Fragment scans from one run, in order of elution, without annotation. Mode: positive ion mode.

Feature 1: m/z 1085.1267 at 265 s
DOMINANT [>30%]: 344.1906	583.3362	926.5187. INTERMEDIATE [5-30%]: 199.1156	227.1113	229.1611	245.1213	345.1938	380.1918	455.2779	537.3189	584.3387	638.3648	927.5196	928.5120	1032.6313	1033.6250	1083.5720.

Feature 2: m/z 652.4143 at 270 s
DOMINANT [>30%]: 244.1375. INTERMEDIATE [5-30%]: 70.0725	116.0766	147.0841	169.1425	183.1591	197.1361	211.1511	213.1703	229.1667	245.1354	297.1439	310.2235	410.2928	440.2624	502.2823	631.3417	649.3232.

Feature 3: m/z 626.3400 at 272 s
DOMINANT [>30%]: 623.0451. INTERMEDIATE [5-30%]: 183.1566	211.1526	273.1424	301.1391	541.0223	622.0437	624.0469. MINOR [<5%]: 206.0646	229.1637	263.1447	360.2002	398.1945	478.9988	540.0157	559.0266.

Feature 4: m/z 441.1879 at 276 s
DOMINANT [>30%]: 213.0719	266.1372	267.1383	280.1536. INTERMEDIATE [5-30%]: 167.0670	185.0774	248.1264	281.1539	294.1315	296.1107. MINOR [<5%]: 84.0883	249.1281	308.1473.

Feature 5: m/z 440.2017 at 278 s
DOMINANT [>30%]: 280.1501. INTERMEDIATE [5-30%]: 167.0682	185.0778	195.0633	213.0747	266.1373	281.1555	282.1560	296.1112	308.1471.

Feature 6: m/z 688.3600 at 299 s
DOMINANT [>30%]: 183.1565	211.1515	268.0802	335.1577	363.1527. INTERMEDIATE [5-30%]: 70.0719	116.0783	184.1588	212.1553	229.1637	326.2176	327.2185	336.1621	364.1548	460.2078	461.2099. MINOR [<5%]: 250.0660	335.1107.

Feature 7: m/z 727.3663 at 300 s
DOMINANT [>30%]: 183.1565	374.1703	402.1632. INTERMEDIATE [5-30%]: 116.0763	211.1516	212.1498	229.1641	244.1730	307.0864	326.2148	327.2174	375.1676	403.1682	499.2161. MINOR [<5%]: 284.1300.

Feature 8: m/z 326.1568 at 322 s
DOMINANT [>30%]: 167.0664	185.0776	213.0718	280.1513. INTERMEDIATE [5-30%]: 168.0708	186.0796	195.0620	281.1543.

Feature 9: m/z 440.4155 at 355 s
DOMINANT [>30%]: 283.2696	340.3259	440.4157. INTERMEDIATE [5-30%]: 85.0722	102.0981	284.2711	300.2947	341.3311	342.3344. MINOR [<5%]: 83.0925	123.1246	285.2729	301.2982	384.3506.

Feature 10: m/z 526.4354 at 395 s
DOMINANT [>30%]: 89.0661	133.0920	177.1167	327.2061. INTERMEDIATE [5-30%]: 134.0935	221.1430	283.1796	328.2080. MINOR [<5%]: 151.1016	178.1194	229.1594	524.3421.

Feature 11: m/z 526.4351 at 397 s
DOMINANT [>30%]: 89.0657	133.0919	177.1167	327.2042. INTERMEDIATE [5-30%]: 87.0509	134.0945	221.1401	239.1525	328.2091.

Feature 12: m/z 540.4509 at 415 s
DOMINANT [>30%]: 133.0911	282.2835	283.2853. INTERMEDIATE [5-30%]: 89.0653	177.1155	221.1385	241.7843	281.2930	283.1787	299.2861	299.3112	300.3151	327.2044.

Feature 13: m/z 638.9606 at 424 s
DOMINANT [>30%]: 117.0954	175.1404.

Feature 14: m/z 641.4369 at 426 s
DOMINANT [>30%]: 641.4399. INTERMEDIATE [5-30%]: 117.0961	175.1390. MINOR [<5%]: 186.1277	233.1779	313.2051.

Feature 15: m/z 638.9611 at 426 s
DOMINANT [>30%]: 117.0965	175.1364	233.1795.

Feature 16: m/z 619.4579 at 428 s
DOMINANT [>30%]: 477.9916	540.0089	558.0209. INTERMEDIATE [5-30%]: 331.9561	351.9618	353.9584	393.9734	413.9798	415.9747	455.9901	457.9834	475.9957	478.9919	541.0125. MINOR [<5%]: 269.9398	290.9309	291.9443	395.9709.

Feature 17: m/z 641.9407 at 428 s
DOMINANT [>30%]: 641.9412. INTERMEDIATE [5-30%]: 117.0974	175.1368	233.1815	291.2126	505.3378	603.4069	640.4283.

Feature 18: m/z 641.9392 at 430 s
DOMINANT [>30%]: 641.9389. INTERMEDIATE [5-30%]: 117.0977	175.1410	186.1288	545.3901	640.4326.

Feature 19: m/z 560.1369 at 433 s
DOMINANT [>30%]: 358.0676	560.1347. INTERMEDIATE [5-30%]: 223.0663	224.0691	225.0621	226.0658	227.0424	228.0472	229.1599	287.0069	288.0153	300.0699	301.0655	302.0649	356.0734	357.0701	359.0692.

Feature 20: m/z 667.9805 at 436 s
DOMINANT [>30%]: 117.0954	175.1371	233.1795. INTERMEDIATE [5-30%]: 176.1383	229.1654	244.1715	563.3735	622.0378.

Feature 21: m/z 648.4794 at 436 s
DOMINANT [>30%]: 117.0960	244.1355	347.1821	441.2960. INTERMEDIATE [5-30%]: 147.1211	233.1772	291.1191	365.1882.

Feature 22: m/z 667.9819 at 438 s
DOMINANT [>30%]: 115.0797	117.0967	175.1368	186.1324	233.1786	313.2028. INTERMEDIATE [5-30%]: 291.2226	371.2385	389.2540	440.2529.

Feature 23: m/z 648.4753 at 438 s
DOMINANT [>30%]: 117.0968	347.1824	441.2917	648.4670. INTERMEDIATE [5-30%]: 59.0567	99.0882	175.1371	189.1678	244.1323	291.1162	348.1852.

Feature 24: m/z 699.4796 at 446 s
DOMINANT [>30%]: 699.4786. INTERMEDIATE [5-30%]: 117.0949	175.1362	186.1291. MINOR [<5%]: 176.1427	233.1768	299.0647	389.2519	429.2891	679.4631.

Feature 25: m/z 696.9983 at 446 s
DOMINANT [>30%]: 117.0964	175.1355	233.1777. INTERMEDIATE [5-30%]: 115.0789	157.1080	186.1284	291.2198	313.1977	429.2827.

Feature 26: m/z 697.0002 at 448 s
DOMINANT [>30%]: 117.0960	175.1368	233.1775. INTERMEDIATE [5-30%]: 118.0993	157.1086	291.2232	389.2536	429.2835	487.3263.

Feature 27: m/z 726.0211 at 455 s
DOMINANT [>30%]: 117.0953	175.1369. INTERMEDIATE [5-30%]: 186.1273	233.1785	291.2174	389.2524	487.3241.

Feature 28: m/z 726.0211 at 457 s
DOMINANT [>30%]: 117.0960	175.1366. INTERMEDIATE [5-30%]: 115.0803	118.0991	176.1371	186.1282	233.1784	292.2234	371.2331	389.2495	447.2895	505.3421	621.4155.

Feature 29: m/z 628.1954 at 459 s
DOMINANT [>30%]: 223.0674	285.0127	299.0641	355.0713	356.0728. INTERMEDIATE [5-30%]: 224.0677	225.0464	267.0023	281.0529	286.0117	297.0854	300.0649	357.0701	359.0314	360.0303	371.1034	372.1043	429.0896.

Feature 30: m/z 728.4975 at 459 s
DOMINANT [>30%]: 728.4992. INTERMEDIATE [5-30%]: 117.0953	175.1366. MINOR [<5%]: 99.0860	115.0813	157.1273	186.1283	215.1498	233.1785	255.1602	371.2414	429.2832	447.2966	487.3167	563.3781	621.4236.

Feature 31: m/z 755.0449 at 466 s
DOMINANT [>30%]: 117.0967	175.1382	233.1791	344.1852	710.3825	711.3793	712.3829. INTERMEDIATE [5-30%]: 157.1096	186.1266	195.0097	313.2021	389.2562	505.3282.

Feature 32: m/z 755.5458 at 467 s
DOMINANT [>30%]: 117.0965	175.1366	233.1783	711.3807. INTERMEDIATE [5-30%]: 99.0861	157.1051	186.1280	215.1485	291.2178	313.2006	344.1829	371.2425	389.2559	429.2863	487.3312	679.4779	712.3827	752.4943.

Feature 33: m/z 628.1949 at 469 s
DOMINANT [>30%]: 223.0671	225.0473	285.0129	299.0638	355.0739	356.0724. INTERMEDIATE [5-30%]: 73.0517	157.1277	167.0605	224.0668	281.0543	286.0150	297.0809	300.0649	357.0703	359.0298	371.1024	625.0420.

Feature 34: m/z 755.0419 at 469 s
DOMINANT [>30%]: 117.0962	175.1367	233.1793	711.3783. INTERMEDIATE [5-30%]: 99.0860	115.0798	157.1075	186.1270	215.1511	291.2197	344.1888	349.2567	429.2780	447.2900	565.5178	710.3878	712.3863	737.5181.

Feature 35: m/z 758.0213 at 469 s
DOMINANT [>30%]: 758.0219. INTERMEDIATE [5-30%]: 117.0959	175.1356	756.5123. MINOR [<5%]: 99.0843	176.1385	186.1311	215.1477	233.1797	255.1609	291.2206	344.1807	371.2391	389.2534	487.3246	588.3019	679.4535	737.5005.

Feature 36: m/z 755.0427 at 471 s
DOMINANT [>30%]: 115.0802	117.0953	175.1367	186.1283	233.1775	710.3824	711.3812	712.3818. INTERMEDIATE [5-30%]: 99.0888	157.1248	176.1378	291.2188	313.2043	344.1866	447.2883	505.3339.

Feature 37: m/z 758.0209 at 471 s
DOMINANT [>30%]: 758.0239. INTERMEDIATE [5-30%]: 117.0959	175.1375	186.1281	756.5135. MINOR [<5%]: 157.1086	195.0093	217.1371	233.1765	313.1938	344.1859	371.2464	389.2520	447.2946	487.3201	505.3348	679.4605	737.5027.

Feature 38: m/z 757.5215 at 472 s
DOMINANT [>30%]: 757.5202. INTERMEDIATE [5-30%]: 117.0950	175.1358	186.1269. MINOR [<5%]: 115.0793	118.0995	195.0055	233.1777	313.1972	331.2104	344.1877	389.2433	447.2902	563.3815	621.4159	679.4621	680.4628	737.4941.

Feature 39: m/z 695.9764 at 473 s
DOMINANT [>30%]: 87.0496	175.1347	203.1296. INTERMEDIATE [5-30%]: 675.4354.

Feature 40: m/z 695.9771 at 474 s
DOMINANT [>30%]: 87.0493	203.1303	675.9417. INTERMEDIATE [5-30%]: 693.4520.

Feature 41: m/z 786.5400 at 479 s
DOMINANT [>30%]: 786.5410. INTERMEDIATE [5-30%]: 117.0966	175.1365	186.1287	233.1776. MINOR [<5%]: 81.0349	115.0801	244.1715	255.1603	291.2173	313.2028	331.2123	389.2507	487.3286	679.4604.

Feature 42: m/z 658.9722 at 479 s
DOMINANT [>30%]: 99.0862	136.0665	157.1268	245.1162.

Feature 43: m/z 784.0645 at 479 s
DOMINANT [>30%]: 117.0963	175.1364	233.1762. INTERMEDIATE [5-30%]: 81.0362	115.0825	176.1403	186.1266	215.1484	291.2202	349.2543	371.2450	389.2542	407.3001	603.4130	679.4502	737.5009.

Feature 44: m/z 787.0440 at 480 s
DOMINANT [>30%]: 787.0446. INTERMEDIATE [5-30%]: 117.0961	175.1369	233.1759	785.5303. MINOR [<5%]: 81.0387	115.0780	118.1023	186.1268	215.1495	313.2012	331.2118	389.2498	447.2909	487.3245	505.3374	563.3756	621.4134.

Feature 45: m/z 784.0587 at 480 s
DOMINANT [>30%]: 117.0961	175.1366	186.1285	215.1486	233.1765. INTERMEDIATE [5-30%]: 81.0390	157.1115	176.1415	234.1791	291.2135	313.2006	371.2419	389.2546	487.3215	563.3715	621.4163	737.5005.

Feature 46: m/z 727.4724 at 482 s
DOMINANT [>30%]: 727.4733. INTERMEDIATE [5-30%]: 87.0492	203.1312	417.2467	704.9720. MINOR [<5%]: 117.0985	145.0917	533.3224.

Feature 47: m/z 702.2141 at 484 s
DOMINANT [>30%]: 223.0664	299.0645	355.0720	356.0726	359.0303. INTERMEDIATE [5-30%]: 149.0497	225.0475	281.0536	285.0126	297.0860	300.0642	341.0191	357.0693	360.0306	371.1027	372.1025	429.0900	430.0905.

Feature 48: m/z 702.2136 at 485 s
DOMINANT [>30%]: 223.0670	285.0124	299.0641	355.0724	356.0717	359.0298. INTERMEDIATE [5-30%]: 149.0486	167.0598	224.0666	225.0459	281.0541	297.0848	300.0650	357.0691	360.0306	371.1032	372.1049	429.0897.

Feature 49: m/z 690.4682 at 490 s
DOMINANT [>30%]: 690.4732. INTERMEDIATE [5-30%]: 157.1260	686.8108	687.1412	687.4759. MINOR [<5%]: 99.0854	215.1684	687.8155.

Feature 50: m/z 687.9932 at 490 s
DOMINANT [>30%]: 157.1273. INTERMEDIATE [5-30%]: 117.0982	215.1669	313.2008	355.0683	685.4309.

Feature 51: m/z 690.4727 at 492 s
DOMINANT [>30%]: 690.4732. INTERMEDIATE [5-30%]: 99.0874	157.1267	686.7953	687.1398	687.4741	687.8121	688.1303. MINOR [<5%]: 87.0473.

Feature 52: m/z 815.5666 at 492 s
DOMINANT [>30%]: 815.5636. INTERMEDIATE [5-30%]: 117.0970	175.1374	233.1768. MINOR [<5%]: 115.0821	186.1279	244.1681	255.1617	291.2206	313.2006	389.2477	447.2942	487.3260	506.3404	563.3748	795.5367.

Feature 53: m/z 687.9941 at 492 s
DOMINANT [>30%]: 157.1256	686.1313.

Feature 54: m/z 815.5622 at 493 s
DOMINANT [>30%]: 815.5604. INTERMEDIATE [5-30%]: 117.0949	175.1364	233.1756. MINOR [<5%]: 115.0806	186.1278	244.1667	291.2194	313.1935	371.2522	389.2535	429.2858	487.3234.

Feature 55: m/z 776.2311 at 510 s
DOMINANT [>30%]: 223.0677	299.0641	355.0713	356.0722	359.0308	371.1029. INTERMEDIATE [5-30%]: 167.0602	225.0468	281.0532	285.0125	297.0831	300.0636	341.0212	357.0700	360.0299	372.1052	429.0910	430.0916.

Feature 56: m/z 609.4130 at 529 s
DOMINANT [>30%]: 609.4127. INTERMEDIATE [5-30%]: 117.0963	313.1996. MINOR [<5%]: 175.1369.

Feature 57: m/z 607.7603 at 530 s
DOMINANT [>30%]: 107.9723	117.0947	175.1381	233.1807	313.1948	604.4094	605.4261.

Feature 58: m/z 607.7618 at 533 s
DOMINANT [>30%]: 117.0959	175.1359	186.1269	233.1788	255.1608	389.2529	604.4135	605.4265.

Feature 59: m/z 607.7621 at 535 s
DOMINANT [>30%]: 80.9548	117.0951	389.2463	447.2911	605.4224.

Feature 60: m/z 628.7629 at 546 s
DOMINANT [>30%]: 628.7618. INTERMEDIATE [5-30%]: 117.0949	157.1100	175.1380	233.1756	355.0727. MINOR [<5%]: 186.1278	285.0088	299.0666	300.0662	331.2128	356.0762	626.3164.

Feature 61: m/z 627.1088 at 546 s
DOMINANT [>30%]: 117.0948	223.0691	299.0672	624.0380. INTERMEDIATE [5-30%]: 175.1362	233.1808	285.0161	313.1975	355.0682	371.1029	389.2485	542.0161	621.4167	623.0237	625.0416	625.3146.

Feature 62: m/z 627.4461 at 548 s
DOMINANT [>30%]: 117.0946	175.1390	299.0610	313.2077	355.0745	624.0330. INTERMEDIATE [5-30%]: 91.0649	233.1792	389.2483	505.3414.

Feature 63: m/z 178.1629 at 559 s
DOMINANT [>30%]: 149.1238	178.1627. INTERMEDIATE [5-30%]: 148.1169	150.1269. MINOR [<5%]: 91.0603	134.1026.

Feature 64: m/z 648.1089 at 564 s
DOMINANT [>30%]: 648.1113. INTERMEDIATE [5-30%]: 117.0946	175.1378	233.1782. MINOR [<5%]: 176.1407	371.2408	389.2631	429.2801	487.3291	505.3363	646.4254.

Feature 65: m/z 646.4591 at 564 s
DOMINANT [>30%]: 117.0945	175.1355	233.1821	331.2114	389.2513	621.4269.

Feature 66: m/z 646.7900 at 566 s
DOMINANT [>30%]: 117.0974	175.1377	186.1291	233.1811	313.1956	467.3182	583.3915.

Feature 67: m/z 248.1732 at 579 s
DOMINANT [>30%]: 124.0917	148.0916. INTERMEDIATE [5-30%]: 83.0662	107.0647	125.0945	165.1182. MINOR [<5%]: 189.1194.

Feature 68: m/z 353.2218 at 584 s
DOMINANT [>30%]: 148.0924	230.1429. INTERMEDIATE [5-30%]: 124.0918	149.0996	231.1445. MINOR [<5%]: 149.0755.

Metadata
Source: Staphylococcus aureus
Instrument: maXis
Preparation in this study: Untargeted reversed-phase C18 HRLC-MS/MS on a maXis instrument.
Run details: medium: RPMI; method: RP-C18 untargeted LC-MS/MS, maXis
Dataset: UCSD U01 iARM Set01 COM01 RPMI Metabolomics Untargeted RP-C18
